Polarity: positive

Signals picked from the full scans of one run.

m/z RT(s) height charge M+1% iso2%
511.219 872 1.1e2 - - -
465.251 873 1.3e3 1 28 7
987.502 873 9.2e1 - - -
965.522 873 3.1e2 - - -
483.266 873 1.6e2 1 30 -
312.260 874 1.1e2 - - -
506.251 874 9.3e1 - - -
256.259 880 3.6e2 - - -
682.350 881 2.2e2 1 42 -
637.294 882 7.5e2 1 38 -
682.357 882 2.2e2 1 42 -
654.318 882 1.5e2 - - -
731.422 883 4.3e2 1 45 14
726.467 883 2.5e2 1 50 -
754.498 883 1.1e2 1 48 19
617.408 883 1.1e2 1 39 -
529.381 883 3.2e2 1 45 11
673.419 889 1.2e2 - - -
873.499 890 1.0e2 - - -
467.269 891 1.5e2 - - -
313.268 893 6.5e2 - - -
302.976 893 1.3e2 - - -
449.258 893 1.1e2 - - -
282.275 894 4.6e2 - - -
969.558 896 9.3e1 - - -
314.275 896 1.5e2 - - -
485.282 896 1.3e2 - - -
354.332 901 1.7e2 1 27 -
337.162 902 3.8e2 1 22 43
543.195 902 1.1e2 1 30 -
507.261 902 3.5e2 - - -
541.198 902 2.1e2 - - -
599.404 902 9.5e1 - - -
336.322 904 1.1e2 - - -
735.454 906 2.6e2 1 45 -
533.416 906 9.2e1 - - -
621.256 907 1.0e2 - - -
140.993 907 9.6e1 - - -
621.262 907 1.1e2 - - -
100.507 908 2.3e2 - - -
308.292 908 1.2e2 - - -
111.014 908 8.4e2 - - -
143.960 909 1.1e2 - - -
141.983 909 1.0e2 - - -
112.014 911 4.3e2 - - -
139.987 912 2.0e2 - - -
111.520 913 1.6e2 - - -
113.015 913 9.4e1 - - -
141.981 915 1.1e2 - - -
591.248 916 6.2e2 1 41 12
184.985 916 1.2e2 - - -
112.517 917 9.8e1 - - -
143.961 917 1.1e2 - - -
589.234 918 4.6e2 1 45 -
593.262 921 2.7e3 1 37 9
423.304 921 9.2e1 - - -
334.306 927 1.1e2 - - -
593.268 937 1.4e2 - - -
599.406 938 1.1e2 - - -
600.409 939 1.2e2 1 53 21
617.414 939 1.1e2 - - -
571.387 943 1.1e2 - - -
338.337 943 3.5e2 1 28 5
406.324 943 2.0e2 1 33 -
384.346 943 1.3e2 - - -
395.216 950 2.9e2 1 27 51
711.457 955 1.6e2 1 46 -
338.337 958 9.2e1 - - -
813.502 959 9.6e1 1 53 -
284.287 960 9.1e2 - - -
285.294 960 2.1e2 1 14 -
599.402 962 1.9e2 - - -
600.407 962 2.3e2 1 59 18
617.413 962 1.5e2 1 46 -
367.277 964 8.0e2 1 28 -
349.273 964 2.1e2 - - -
389.263 964 1.6e2 - - -
620.604 964 9.9e1 - - -
311.306 965 1.1e3 1 15 -
293.281 965 2.4e2 - - -
310.731 965 1.6e2 - - -
337.324 973 3.9e2 - - -
319.296 973 3.8e2 1 23 -
310.308 973 1.7e2 - - -
338.334 973 1.3e2 - - -
336.315 974 1.3e3 - - -
320.304 974 1.0e2 - - -
607.284 982 2.4e2 - - -
606.271 982 1.1e2 - - -
324.324 995 2.0e2 - - -
101.070 998 1.5e2 - - -
436.340 1002 1.0e2 - - -
413.258 1002 9.5e2 - - -
391.277 1002 6.9e2 1 30 -
414.267 1002 2.8e2 - - -
149.022 1002 2.1e2 1 15 -
803.532 1003 2.0e2 1 70 15
279.156 1003 9.5e1 - - -
393.292 1004 2.7e2 - - -
250.175 1021 2.4e2 - - -
